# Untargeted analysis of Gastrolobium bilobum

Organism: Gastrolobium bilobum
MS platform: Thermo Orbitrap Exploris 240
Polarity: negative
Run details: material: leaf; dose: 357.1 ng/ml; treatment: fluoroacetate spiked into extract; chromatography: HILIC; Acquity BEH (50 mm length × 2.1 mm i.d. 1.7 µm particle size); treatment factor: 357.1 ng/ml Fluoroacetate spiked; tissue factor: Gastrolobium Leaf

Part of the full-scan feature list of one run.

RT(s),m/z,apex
182,338.8597,4.6e4
182,182.9971,1.9e5
182,120.0316,1.8e5
182,68.9960,1.8e5
182,153.9000,9.5e4
182,79.0176,4.5e4
182,229.0080,8.4e4
182,340.8358,7.5e4
182,472.8337,1.1e5
182,229.9371,4.4e4
183,230.7663,6.0e4
183,100.9049,4.6e4
183,386.8412,2.2e5
183,114.9899,4.4e4
183,214.8799,1.0e5
183,224.8035,8.9e4
183,227.0577,8.0e4
183,138.9068,4.7e4
184,187.8610,3.1e5
184,118.9925,2.1e5
184,297.9849,6.0e4
184,182.9748,6.8e4
184,80.0016,5.3e4
184,229.0091,8.8e4
184,174.8650,5.3e4
184,275.9061,5.3e4
184,189.8581,2.0e5
185,344.9790,8.5e4
185,194.9886,4.9e4
185,100.9050,6.0e4
185,404.8462,1.3e5
185,163.9857,4.5e4
186,93.0079,5.2e5
186,349.8672,5.2e4
186,128.9596,4.4e4
186,387.8421,4.9e4
186,77.0044,4.8e4
187,540.8210,5.5e4
187,376.8125,5.8e4
187,275.9060,5.5e4
187,264.8819,6.9e4
187,332.8695,6.6e4
188,297.9849,4.6e4
188,144.9918,4.5e4
189,227.0544,7.8e4
189,248.8871,7.3e4
189,128.9596,5.4e4
189,258.9159,3.8e5
189,100.9051,4.5e4
189,82.9719,4.4e4
189,227.0590,7.6e4
189,190.9341,4.6e4
190,146.0347,5.8e4
190,161.0456,4.4e4
191,160.8420,2.9e5
191,229.0091,7.3e4
191,227.0538,6.7e4
191,162.8391,2.8e5
191,182.9801,1.5e5
191,310.9310,9.0e4
191,237.8711,4.8e4
192,182.9746,5.9e4
192,144.9918,4.6e4
192,378.9184,5.4e4
192,183.0023,4.7e4
193,190.8884,4.4e4
193,172.8303,4.4e4
193,462.8785,7.7e4
193,229.0092,6.6e4
193,168.9894,6.4e4
194,182.9737,4.8e4
194,68.9959,1.6e5
194,91.0000,4.2e5
194,96.0203,4.6e4
194,183.0031,5.4e4
194,114.9899,4.8e4
195,91.0003,4.7e5
195,316.8746,6.5e4
195,182.9737,4.4e4
195,237.8712,4.6e4
195,400.8564,4.5e4
196,183.0030,5.5e4
196,164.8361,1.2e5
196,157.8719,6.8e4
197,164.9570,7.9e4
197,118.9926,1.9e5
197,184.9844,4.4e4
197,394.8908,1.8e5
197,155.8742,1.1e5
198,343.8937,5.4e4
198,68.9959,1.2e5
198,326.9034,2.8e5
198,227.0547,6.2e4
198,275.9061,5.3e4
198,232.9445,6.0e4
199,190.8884,4.9e4
199,384.8620,6.8e4
200,285.9085,4.5e4
200,316.9480,1.3e5
200,227.0575,6.3e4
200,183.0024,4.7e4
200,129.9758,2.3e5
200,68.9959,1.2e5
200,238.8700,4.6e4
201,75.0087,1.6e5
201,212.9792,1.1e5
201,384.9354,5.2e4
201,194.9887,5.1e4
201,163.9857,4.4e4
202,248.9605,2.3e5
202,227.0605,5.2e4
202,68.9958,1.1e5
202,144.9918,4.7e4
202,82.9719,6.2e4
202,101.9809,5.6e4
202,57.9757,5.2e4
203,68.9959,1.1e5
203,68.0016,9.5e4
203,254.9265,4.6e4
203,68.9958,1.0e5
203,306.9192,4.9e4
204,238.9317,5.9e4
204,197.9631,4.1e5
204,330.8991,4.7e4
204,100.9336,5.4e5
204,161.0456,4.4e4
204,102.9568,1.2e5
204,247.9600,1.1e5
204,240.8709,7.5e4
204,396.8914,5.6e4
205,168.8362,6.6e4
205,170.8333,8.7e4
205,182.9801,5.7e4
205,119.9470,9.5e4
206,116.9285,4.6e5
206,223.9086,7.3e4
206,89.0244,5.2e5
206,172.8305,6.5e4
206,227.0612,4.7e4
207,101.9414,6.0e4
207,171.9469,1.8e5
207,174.9263,5.0e4
207,265.9506,5.3e4
207,116.9285,5.6e5
207,91.0003,3.5e5
207,117.9287,8.7e4
207,195.9058,7.8e4
208,227.0572,5.8e4
208,91.0246,5.0e4
208,177.9031,1.2e5
208,273.8911,5.5e4
208,192.8406,4.8e4
208,129.9364,1.8e5
208,194.9058,3.3e5
209,213.8798,3.1e5
209,215.8767,1.2e5
209,134.8946,3.3e5
209,68.9957,7.2e4
209,367.9065,7.4e4
209,262.9117,5.1e4
209,133.0142,4.8e4
209,145.9236,3.8e5
209,328.9039,1.0e5
210,79.0176,4.4e4
210,68.9958,8.1e4
210,169.8340,3.8e5
210,315.8333,5.9e4
210,171.8315,1.9e5
211,167.8367,3.0e5
211,252.9034,4.7e4
211,66.0098,8.9e4
211,80.0016,4.4e4
211,101.9337,5.3e5
211,227.0599,5.2e4
211,173.8288,6.5e4
211,219.8455,4.8e4
211,134.8946,5.1e5
211,221.8746,5.2e4
212,257.8192,2.0e5
212,101.9337,5.3e5
212,289.8903,4.5e4
212,184.9159,7.3e4
212,68.9958,6.3e4
212,201.9061,2.1e5
212,98.9391,2.9e5
212,245.8948,1.5e5
212,159.8868,4.5e4
212,216.8806,1.2e5
212,190.8426,7.6e4
212,185.9112,6.4e4
212,228.9046,5.1e4
212,255.8222,2.1e5
213,196.8532,1.2e5
213,259.8162,8.8e4
213,227.0602,5.6e4
213,277.9065,5.6e4
213,189.8616,5.0e4
213,316.9093,1.2e5
213,243.8993,4.1e5
213,221.9029,7.8e4
213,115.9207,2.8e5
213,197.8079,1.4e5
213,99.9258,1.1e5
213,68.9958,7.3e4
213,198.8507,5.3e4
213,229.9010,1.9e5
213,260.9163,1.6e5
213,119.9243,5.5e4
213,265.8510,4.7e4
213,98.9391,3.0e5
213,194.8557,1.3e5
213,144.9154,4.7e4
213,199.8050,7.8e4
213,430.8628,4.7e4
214,174.8871,4.5e4
214,195.8109,1.2e5
214,218.8765,7.6e4
215,90.9998,3.0e5
215,256.8463,8.0e4
215,226.9092,1.0e5
215,115.9207,3.5e5
215,227.0591,6.0e4
215,300.9203,4.4e4
216,144.9157,5.2e4
216,98.9391,4.0e5
216,117.9287,1.5e5
216,220.8490,5.1e4
216,100.9290,5.5e4
216,115.9207,4.3e5
216,144.9310,5.5e4
217,359.8452,4.3e4
217,82.0285,4.6e4
218,412.8525,4.9e4
218,163.9134,4.9e4
218,419.8549,5.2e4
218,293.1762,4.6e4
219,227.0553,6.2e4
219,130.9396,6.1e4
219,335.7694,4.7e4
219,286.8411,5.1e4
219,144.9307,6.0e4
220,91.0000,2.9e5
220,144.9158,7.2e4
220,130.9396,7.3e4
220,200.8517,4.8e4
220,357.8496,4.6e4
221,98.9391,4.2e5
221,314.8351,5.0e4
221,412.8521,4.4e4
222,168.9894,4.7e4
222,115.9207,4.6e5
222,99.9259,9.9e4
222,163.9131,4.6e4
222,165.9291,4.4e4
223,100.9379,6.7e4
223,130.9396,6.8e4
224,100.9379,6.4e4
224,405.7872,4.8e4
224,219.8497,4.8e4
224,357.7821,5.2e4
224,99.9259,1.2e5
224,254.7938,5.6e4
225,91.0002,2.6e5
225,91.0080,3.0e5
225,344.9790,4.5e4
225,100.9291,7.1e4
226,135.8948,1.5e5
226,130.9395,6.7e4
227,100.9290,6.0e4
227,231.9165,5.1e4
227,79.0176,4.5e4
